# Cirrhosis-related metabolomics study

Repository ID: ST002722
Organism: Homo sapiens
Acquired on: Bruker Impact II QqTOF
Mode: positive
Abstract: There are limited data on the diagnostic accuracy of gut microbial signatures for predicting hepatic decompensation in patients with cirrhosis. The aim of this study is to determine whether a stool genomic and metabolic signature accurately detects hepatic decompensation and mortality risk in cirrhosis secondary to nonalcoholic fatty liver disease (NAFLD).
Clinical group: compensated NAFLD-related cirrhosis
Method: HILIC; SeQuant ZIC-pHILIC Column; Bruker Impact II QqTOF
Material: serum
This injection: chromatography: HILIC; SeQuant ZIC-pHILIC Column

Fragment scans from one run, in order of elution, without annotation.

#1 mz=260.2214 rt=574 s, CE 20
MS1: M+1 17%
INTENSE (>33%): m/z 104.107 260.222
MODERATE (8-33%): m/z 70.065 86.096 88.076 105.112 124.999 184.072 242.211 258.110
FAINT (<8%): m/z 67.054 81.070 85.028 95.086 98.984 102.092 106.086 246.206

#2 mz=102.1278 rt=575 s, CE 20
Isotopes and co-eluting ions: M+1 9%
INTENSE (>33%): m/z 102.128
MODERATE (8-33%): m/z 74.097

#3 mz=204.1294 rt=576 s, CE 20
INTENSE (>33%): m/z 85.028
MODERATE (8-33%): m/z 118.064 145.049 146.059 188.069
FAINT (<8%): m/z 86.032 132.080 143.072 144.080 144.101

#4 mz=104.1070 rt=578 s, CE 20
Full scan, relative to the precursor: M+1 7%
INTENSE (>33%): m/z 104.107

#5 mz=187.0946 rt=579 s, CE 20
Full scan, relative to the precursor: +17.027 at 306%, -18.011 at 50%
INTENSE (>33%): m/z 118.066

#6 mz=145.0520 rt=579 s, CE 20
INTENSE (>33%): m/z 85.029 97.029

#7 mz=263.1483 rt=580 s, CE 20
INTENSE (>33%): m/z 132.076
MODERATE (8-33%): m/z 90.056 104.107

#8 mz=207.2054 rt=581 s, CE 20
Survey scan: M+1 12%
INTENSE (>33%): m/z 104.107
FAINT (<8%): m/z 105.111

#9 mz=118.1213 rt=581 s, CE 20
INTENSE (>33%): m/z 72.081

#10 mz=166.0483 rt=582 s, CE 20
INTENSE (>33%): m/z 74.024
MODERATE (8-33%): m/z 120.081

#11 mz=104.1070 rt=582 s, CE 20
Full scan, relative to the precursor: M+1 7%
INTENSE (>33%): m/z 104.107

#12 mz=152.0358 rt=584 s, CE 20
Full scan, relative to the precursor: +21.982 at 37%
INTENSE (>33%): m/z 88.040

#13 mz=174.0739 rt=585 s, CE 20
INTENSE (>33%): m/z 68.049 114.055 128.069

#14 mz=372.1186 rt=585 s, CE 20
INTENSE (>33%): m/z 192.054 370.404

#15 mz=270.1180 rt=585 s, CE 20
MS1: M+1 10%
INTENSE (>33%): m/z 90.055
FAINT (<8%): m/z 91.059

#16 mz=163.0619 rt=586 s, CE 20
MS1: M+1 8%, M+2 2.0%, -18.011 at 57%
INTENSE (>33%): m/z 74.024 85.028 102.055 102.091 103.039
MODERATE (8-33%): m/z 75.026

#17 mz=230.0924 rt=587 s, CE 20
INTENSE (>33%): m/z 127.032
MODERATE (8-33%): m/z 186.104

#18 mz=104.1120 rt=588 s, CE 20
INTENSE (>33%): m/z 104.107

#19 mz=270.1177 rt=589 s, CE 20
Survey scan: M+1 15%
INTENSE (>33%): m/z 90.055
FAINT (<8%): m/z 91.059

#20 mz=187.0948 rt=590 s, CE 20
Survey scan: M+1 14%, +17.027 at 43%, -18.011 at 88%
INTENSE (>33%): m/z 84.081 123.080

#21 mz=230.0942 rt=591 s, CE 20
INTENSE (>33%): m/z 127.032

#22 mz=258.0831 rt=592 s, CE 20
INTENSE (>33%): m/z 90.055 104.108 127.049

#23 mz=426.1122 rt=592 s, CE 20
INTENSE (>33%): m/z 90.055
MODERATE (8-33%): m/z 313.272 393.240
FAINT (<8%): m/z 155.009

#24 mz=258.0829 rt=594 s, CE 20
INTENSE (>33%): m/z 127.050
MODERATE (8-33%): m/z 81.045 90.055

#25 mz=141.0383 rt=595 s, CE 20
INTENSE (>33%): m/z 126.090

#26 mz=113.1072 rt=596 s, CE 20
INTENSE (>33%): m/z 70.065 113.108

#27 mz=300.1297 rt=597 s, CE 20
INTENSE (>33%): m/z 120.065
MODERATE (8-33%): m/z 74.060 102.055
FAINT (<8%): m/z 121.069

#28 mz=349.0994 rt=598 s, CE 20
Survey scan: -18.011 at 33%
INTENSE (>33%): m/z 169.035
FAINT (<8%): m/z 85.029 170.037

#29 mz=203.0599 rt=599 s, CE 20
INTENSE (>33%): m/z 85.029

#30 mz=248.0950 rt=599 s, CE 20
INTENSE (>33%): m/z 88.075 246.205
MODERATE (8-33%): m/z 70.065 81.070 107.049 231.066
